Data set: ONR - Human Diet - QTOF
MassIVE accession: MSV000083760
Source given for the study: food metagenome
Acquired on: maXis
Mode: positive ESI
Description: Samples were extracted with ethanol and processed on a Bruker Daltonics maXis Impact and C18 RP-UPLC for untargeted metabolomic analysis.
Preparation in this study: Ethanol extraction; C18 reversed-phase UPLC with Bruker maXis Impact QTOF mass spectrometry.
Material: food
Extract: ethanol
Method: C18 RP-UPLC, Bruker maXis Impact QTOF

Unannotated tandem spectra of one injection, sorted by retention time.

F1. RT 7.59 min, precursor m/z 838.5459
strong (>30%): 184.0739
medium (5-30%): 185.0759 838.5425
weak (<5%): 341.1205

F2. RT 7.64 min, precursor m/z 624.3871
strong (>30%): 622.0283
medium (5-30%): 540.0056
weak (<5%): 393.9709 455.9878 475.9938 477.9888 558.0162

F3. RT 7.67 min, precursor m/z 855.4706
strong (>30%): 184.0729 855.4710
medium (5-30%): 852.5240
weak (<5%): 104.1064 125.0007 551.3616 683.3531 834.5142 835.5076 853.5389

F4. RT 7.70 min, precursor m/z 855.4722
strong (>30%): 184.0728 855.4700
medium (5-30%): 185.0763 852.5209 853.5497
weak (<5%): 86.0986 650.4406 683.3735 834.4993

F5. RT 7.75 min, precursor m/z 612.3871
strong (>30%): 471.3674 472.3729
medium (5-30%): 241.1429 313.2780 367.2855 368.2869 381.3016 395.3133 473.3764
weak (<5%): 98.0617 158.0577 171.0667 282.2802 283.2723 609.3643

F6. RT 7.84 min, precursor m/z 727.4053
strong (>30%): 184.0721 467.3724 468.3775
medium (5-30%): 109.1017 155.1064 173.1189 469.3862
weak (<5%): 81.0696 93.0700 185.0790 239.2386 313.2706 724.4644

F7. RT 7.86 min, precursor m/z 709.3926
strong (>30%): 184.0734
medium (5-30%): 109.1020 155.1045 185.0777 207.0008 269.1564 313.2773 467.3719 706.4545 707.4859

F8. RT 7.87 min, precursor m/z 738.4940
strong (>30%): 184.0734
medium (5-30%): 185.0751 479.3730 688.4601 689.4482
weak (<5%): 480.3647 644.0098 690.4924 735.4316

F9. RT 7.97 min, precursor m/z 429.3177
strong (>30%): 429.3173
medium (5-30%): 311.2960
weak (<5%): 90.9770 124.9983 158.9615 163.0148 184.0736 312.2972

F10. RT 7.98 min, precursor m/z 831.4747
strong (>30%): 184.0737 831.4728
medium (5-30%): 185.0763
weak (<5%): 195.0051 209.0765 211.0951 659.3511 660.3637 786.4575 828.5355 829.5185

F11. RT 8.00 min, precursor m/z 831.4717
strong (>30%): 184.0731 831.4717
medium (5-30%): 185.0767
weak (<5%): 135.0065 491.3615 575.2192 650.4477 829.5244

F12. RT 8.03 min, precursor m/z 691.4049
strong (>30%): 184.0736 691.4046
medium (5-30%): 413.1776 414.1843 519.2910 553.4055 603.2954

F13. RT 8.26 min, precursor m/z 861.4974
strong (>30%): 184.0729
medium (5-30%): 691.4047 692.3999 815.4559 861.4965
weak (<5%): 185.0792 226.9534 489.3474 601.4520 746.4445 759.4402 858.5016

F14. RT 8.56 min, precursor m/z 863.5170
strong (>30%): 184.0724
medium (5-30%): 185.0744 521.3062 693.4113 760.4291 777.4373 817.4720 860.5186 861.4963 863.5103
weak (<5%): 594.3175 689.3419 759.4303 761.4375 778.4562

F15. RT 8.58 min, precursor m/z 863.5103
strong (>30%): 184.0730 777.4419
medium (5-30%): 146.9824 226.9514 580.3166 689.3439 690.3556 693.4235 694.4246 759.4297 760.4385 778.4429 817.4708 829.5231 859.5052 860.5060 861.5121 863.5164
weak (<5%): 521.3092 847.5385 860.5771

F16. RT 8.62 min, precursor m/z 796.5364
strong (>30%): 184.0730
medium (5-30%): 185.0768 313.2755 467.3779 468.3788 535.4252 589.4816 590.4924 655.5106 776.5251 777.5249
weak (<5%): 277.2152 286.9923 523.3932 524.3958 590.3896 605.4873 611.4217 623.4912 630.4130 656.5277 794.5075

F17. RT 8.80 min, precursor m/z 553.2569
strong (>30%): 550.6296 551.6330 553.2566
weak (<5%): 298.3492 420.1813

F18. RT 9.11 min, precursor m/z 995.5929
strong (>30%): 907.5019 908.5070 977.5757 995.5900
medium (5-30%): 306.2782 347.0862 363.0898 463.1484 547.2454 683.3565 742.3723 826.4720 827.4796 855.4882 879.5000 881.5048 906.5009 909.4999 927.4834 978.5908 979.6077 993.5665

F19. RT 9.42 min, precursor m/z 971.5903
strong (>30%): 883.5031 884.5039 971.5915
medium (5-30%): 346.0868 547.2302 659.3665 853.4843 871.5020 885.5035 953.5878 954.5856 955.5798
weak (<5%): 345.0909 885.4478

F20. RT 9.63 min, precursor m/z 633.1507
strong (>30%): 633.1497
medium (5-30%): 356.0682
weak (<5%): 123.0387 179.0692 211.0950 223.0624 224.0716 225.0610 242.8489 251.1224 268.9976 283.2609 287.0095 299.0593 301.0547 355.0706 357.0674 358.0635 371.0974 374.0797 631.4378 631.5463

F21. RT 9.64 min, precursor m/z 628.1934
strong (>30%): 223.0649 285.0096 355.0690 356.0703
medium (5-30%): 123.0425 149.0427 184.8876 224.0633 225.0443 266.9975 281.0508 286.0100 299.0639 300.0641 341.0193 357.0685 359.0268 371.0998 372.0984 373.0775 431.0908 625.0422

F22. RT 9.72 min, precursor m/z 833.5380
strong (>30%): 184.0733 745.4454 833.5411
medium (5-30%): 185.0794 295.1544 313.2717 333.1296 335.2209 415.1557 521.3075 571.4670 575.5157 580.3214 593.3462 664.4244 665.4078 693.4137 746.4534 746.4932 815.5217 816.5405 831.5006

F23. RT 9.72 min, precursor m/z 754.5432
strong (>30%): 754.5419
medium (5-30%): 184.0724 277.2083 611.4630 612.4644 615.5060 710.4391 752.4803
weak (<5%): 113.0606

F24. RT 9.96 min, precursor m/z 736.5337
strong (>30%): 736.5336
weak (<5%): 184.0720 184.8907 253.1402 307.1543 320.2563 733.5541

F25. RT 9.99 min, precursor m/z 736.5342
strong (>30%): 736.5333
weak (<5%): 184.0739 482.3149

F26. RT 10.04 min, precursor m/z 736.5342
strong (>30%): 736.5333
weak (<5%): 482.3095

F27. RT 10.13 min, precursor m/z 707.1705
strong (>30%): 707.1685
medium (5-30%): 355.0662
weak (<5%): 184.8929 223.0649 224.0658 237.1116 281.0481 299.0580 300.0655 356.0715 357.0677 358.0656 371.1619 443.3130 705.4505 705.5169

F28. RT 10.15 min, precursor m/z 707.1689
strong (>30%): 707.1694
weak (<5%): 90.9753 123.0443 162.9037 184.0720 184.8906 225.0648 237.1082 281.0496 282.0504 284.8148 285.0066 287.0081 299.0596 301.0656 355.0706 356.0700 357.0683 359.0233 361.0240 371.1015 705.5173

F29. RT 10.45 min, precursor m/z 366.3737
strong (>30%): 83.0847 97.0641 97.1004 109.0993 114.0899 121.1001 123.0401 123.1148 135.1159 149.1310 163.1479 181.0807 193.0804 237.1091 349.3457 366.3752

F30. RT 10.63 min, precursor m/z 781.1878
strong (>30%): 781.1887
medium (5-30%): 355.0709 357.0670
weak (<5%): 73.0471 184.0737 223.0649 225.0551 281.0518 283.0484 285.0097 286.0149 297.0792 299.0612 300.0674 301.0572 356.0719 359.0254 360.0272 361.0337 372.1021 373.1000 431.0868

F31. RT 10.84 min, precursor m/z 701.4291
strong (>30%): 701.4342
medium (5-30%): 123.0395 197.0794 211.0904 223.0950 355.0692 698.4874
weak (<5%): 121.0621 132.9883 181.0811 209.0789 255.1193 305.1772 699.3462 699.4116 699.4929 699.5479

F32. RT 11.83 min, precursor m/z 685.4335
strong (>30%): 685.4374
medium (5-30%): 123.0415 181.0816 183.0618 195.1000 197.0775 209.0782 295.1493 323.1451 325.1635 329.1558 341.1568 349.1956 385.1760 683.4368 683.6140

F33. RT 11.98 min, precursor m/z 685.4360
strong (>30%): 685.4361
weak (<5%): 685.5327

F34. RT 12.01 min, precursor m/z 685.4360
strong (>30%): 685.4359

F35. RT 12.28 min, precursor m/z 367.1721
strong (>30%): 123.0415 125.0220 177.0916 181.0804 183.0612 193.0832 209.0791 221.1133 223.0885 237.1101 295.1491 307.1529 308.1593 309.1720 365.1559 365.1919

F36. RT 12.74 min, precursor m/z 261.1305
strong (>30%): 261.1307
medium (5-30%): 259.1123
weak (<5%): 147.0801

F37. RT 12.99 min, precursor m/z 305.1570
strong (>30%): 305.1573
medium (5-30%): 249.1068 303.1428
weak (<5%): 167.9912 212.2307

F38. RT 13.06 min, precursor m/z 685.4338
strong (>30%): 685.4362
medium (5-30%): 123.0405 135.0018 137.0548 158.9651 175.9522 226.9501 239.0856 252.0939 267.1183 307.1547 382.1570 683.3505 683.4321

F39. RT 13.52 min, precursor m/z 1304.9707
strong (>30%): 701.9584 703.9605
medium (5-30%): 622.0306 683.9543 684.9451 685.9480 702.9599 704.9611 711.9550 713.9484 714.9609 1304.9749

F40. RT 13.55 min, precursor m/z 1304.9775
strong (>30%): 701.9630 703.9602
medium (5-30%): 683.9549 685.9491 702.9608 704.9616 711.9548 713.9564 1304.9644
weak (<5%): 684.9581

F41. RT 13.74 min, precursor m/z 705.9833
strong (>30%): 644.0099 705.9790
medium (5-30%): 602.0316 622.0241 645.0068 685.9863

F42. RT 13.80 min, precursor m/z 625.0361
strong (>30%): 622.0287
medium (5-30%): 540.0064 623.0313
weak (<5%): 393.9711 455.9875 475.9945 477.9889 558.0165

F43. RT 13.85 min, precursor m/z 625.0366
strong (>30%): 622.0289
medium (5-30%): 540.0060 623.0315
weak (<5%): 393.9701 455.9880 475.9940 477.9886 558.0157

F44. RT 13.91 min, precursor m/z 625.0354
strong (>30%): 622.0291
medium (5-30%): 540.0059 623.0320
weak (<5%): 393.9712 455.9874 475.9938 477.9888 558.0168

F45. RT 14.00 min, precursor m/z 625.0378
strong (>30%): 622.0289
medium (5-30%): 540.0059 623.0322
weak (<5%): 393.9712 455.9876 475.9943 477.9903 558.0176

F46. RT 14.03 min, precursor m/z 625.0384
strong (>30%): 622.0302
medium (5-30%): 540.0076 623.0336
weak (<5%): 393.9724 455.9884 475.9938 477.9908 558.0175
